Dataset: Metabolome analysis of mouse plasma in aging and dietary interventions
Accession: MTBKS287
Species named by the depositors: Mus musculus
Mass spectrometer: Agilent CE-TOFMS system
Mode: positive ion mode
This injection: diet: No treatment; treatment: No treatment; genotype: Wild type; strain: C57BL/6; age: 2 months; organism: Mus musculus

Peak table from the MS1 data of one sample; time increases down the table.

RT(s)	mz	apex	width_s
1767	68.016	3.7e3	6
1767	165.008	2.8e3	25
1767	251.073	2.8e3	28
1768	97.172	5.7e3	25
1769	65.991	8.8e3	5
1769	67.025	3.2e3	14
1769	297.245	2.6e3	8
1771	223.102	2.3e3	52
1774	267.228	2.3e3	8
1776	487.358	3.2e3	69
1776	87.081	2.9e3	87
1777	66.253	7.6e3	8
1777	65.771	1.3e4	5
1777	223.102	2.2e3	23
1778	65.790	1.2e4	5
1779	162.995	4.3e3	25
1779	66.808	3.7e3	5
1779	182.033	3.3e3	21
1779	101.009	2.9e3	19
1779	165.015	2.8e3	13
1780	66.160	1.3e4	9
1780	385.298	2.3e3	10
1781	66.024	8.9e3	4
1781	68.019	3.7e3	7
1781	377.329	3.1e3	306
1782	101.012	2.9e3	5
1783	66.676	4.3e3	9
1783	87.084	2.5e3	4
1785	297.245	3.0e3	10
1785	67.569	2.3e3	8
1786	93.053	3.9e3	26
1787	66.983	3.2e3	8
1787	429.319	2.3e3	263
1788	64.980	2.6e3	4
1789	66.422	5.9e3	7
1789	87.081	2.9e3	23
1789	385.290	2.6e3	23
1789	151.094	4.8e3	57
1790	55.037	1.1e4	3
1790	65.996	8.7e3	9
